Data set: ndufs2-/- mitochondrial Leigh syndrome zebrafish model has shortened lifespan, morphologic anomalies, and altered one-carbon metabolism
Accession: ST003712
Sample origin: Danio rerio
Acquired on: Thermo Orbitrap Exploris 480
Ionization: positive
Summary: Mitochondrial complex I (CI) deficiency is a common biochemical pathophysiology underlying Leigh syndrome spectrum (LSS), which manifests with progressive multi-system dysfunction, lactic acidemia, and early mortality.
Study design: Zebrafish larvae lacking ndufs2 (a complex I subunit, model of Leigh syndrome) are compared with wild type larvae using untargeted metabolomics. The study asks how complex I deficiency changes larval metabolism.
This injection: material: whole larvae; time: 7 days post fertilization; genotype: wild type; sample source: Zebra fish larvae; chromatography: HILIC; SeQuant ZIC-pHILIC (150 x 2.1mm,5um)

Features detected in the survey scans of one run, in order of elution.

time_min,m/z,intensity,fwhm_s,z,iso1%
12.95,204.045,1.1e6,79,-,-
12.95,1031.624,1.2e5,30,-,-
12.95,142.948,8.5e4,114,-,-
12.97,1049.541,1.4e5,16,-,-
13.02,289.050,1.4e5,17,-,-
13.02,1049.176,8.5e4,9,-,-
13.04,163.133,2.5e5,342,-,-
13.09,428.038,6.3e5,16,1,11
13.09,175.117,4.0e5,10,-,-
13.09,175.116,4.0e5,6,-,-
13.09,1049.085,1.1e5,14,-,-
13.09,888.305,8.3e4,52,-,-
13.09,450.020,7.3e4,14,-,-
13.11,1134.987,1.2e5,9,-,-
13.11,124.087,1.1e5,145,-,-
13.11,887.919,8.8e4,10,-,-
13.14,89.071,9.6e5,43,1,5
13.14,157.109,8.5e4,23,-,-
13.14,945.823,8.0e4,6,-,-
13.14,104.992,7.6e4,115,-,-
13.16,204.045,1.3e6,19,-,-
13.16,197.101,8.3e5,19,1,7
13.16,158.093,6.5e5,19,1,7
13.16,131.082,4.8e5,260,-,-
13.16,219.083,4.2e5,17,-,-
13.16,213.075,2.5e5,17,-,-
13.16,235.057,2.4e5,19,-,-
13.16,253.097,7.6e4,20,-,-
13.19,176.116,1.1e6,19,1,8
13.19,195.123,2.9e5,120,-,-
13.19,1134.886,1.6e5,10,-,-
13.19,386.208,1.3e5,9,-,-
13.19,355.087,1.1e5,17,-,-
13.19,1031.442,8.0e4,30,-,-
13.21,171.150,1.3e6,35,-,-
13.21,888.228,9.5e4,7,-,-
13.23,146.165,4.6e5,115,-,-
13.23,257.933,2.1e5,16,-,-
13.23,175.124,1.4e5,22,-,-
13.23,685.204,8.8e4,123,-,-
13.26,1134.485,7.5e4,39,-,-
13.26,175.113,7.3e4,23,-,-
13.28,961.996,1.5e5,9,-,-
13.28,176.125,1.0e5,10,-,-
13.31,1031.533,8.9e4,12,-,-
13.33,150.113,1.0e6,63,-,-
13.33,247.167,1.3e5,119,-,-
13.33,962.246,7.6e4,13,-,-
13.35,114.066,1.7e6,12,-,-
13.38,149.024,1.9e5,338,-,-
13.40,160.902,2.1e5,109,-,-
13.40,962.079,1.9e5,29,-,-
13.45,171.150,1.3e6,24,-,-
13.45,164.930,7.7e4,114,-,-
13.50,114.066,1.6e6,12,-,-
13.57,122.082,1.7e5,6,-,-
13.57,451.121,9.1e4,17,-,-
13.59,189.135,2.9e5,19,-,-
13.62,204.045,1.5e6,22,-,-
13.64,962.163,1.5e5,29,-,-
13.67,179.036,1.1e5,78,-,-
13.69,128.954,2.0e5,114,-,-
13.69,409.923,9.6e4,76,-,-
13.76,170.129,1.4e6,10,-,-
13.79,335.946,7.8e4,75,-,-
13.81,171.150,1.2e6,10,-,-
13.88,144.928,3.2e5,111,-,-
13.91,230.125,1.9e5,39,-,-
13.91,1031.898,7.8e4,13,-,-
13.95,468.856,1.0e5,101,-,-
14.00,393.949,2.0e5,82,-,-
14.03,112.087,2.2e5,63,-,-
14.03,888.151,8.7e4,22,-,-
14.03,1134.585,7.9e4,19,-,-
14.05,170.129,1.5e6,24,-,-
14.05,153.064,2.7e5,72,-,-
14.05,888.381,9.3e4,19,-,-
14.07,1031.988,1.2e5,20,-,-
14.12,89.071,8.5e5,32,-,-
14.12,162.034,3.0e5,86,-,-
14.15,214.641,1.5e5,33,2,26
14.15,216.012,7.9e4,72,-,-
14.17,130.098,1.2e6,27,1,6
14.17,317.989,1.0e5,69,-,-
14.24,132.066,7.4e5,46,-,-
14.24,186.035,7.0e5,127,-,-
14.24,390.878,1.4e5,97,1,23
14.24,357.982,9.7e4,81,-,-
14.24,315.971,9.7e4,73,-,-
14.27,374.904,1.9e5,101,1,19
14.27,298.945,1.4e5,82,-,-
14.27,298.995,8.4e4,82,-,-
14.31,171.149,1.2e6,29,-,-
14.31,221.072,1.4e5,76,-,-
14.31,335.016,1.3e5,82,-,-
14.34,452.882,1.4e5,75,-,-
14.36,961.912,1.2e5,16,-,-
14.39,89.071,9.7e5,7,-,-
14.41,170.129,1.4e6,10,-,-
14.41,179.061,5.0e5,87,-,-
14.41,257.039,3.1e5,89,-,-
14.41,1049.358,9.6e4,30,-,-
14.43,240.012,1.9e5,105,-,-
14.43,180.045,1.2e5,73,-,-
14.43,222.001,1.1e5,111,-,-
14.46,150.113,9.9e5,9,-,-
14.46,263.082,1.5e5,82,-,-
14.46,1135.086,7.6e4,26,-,-
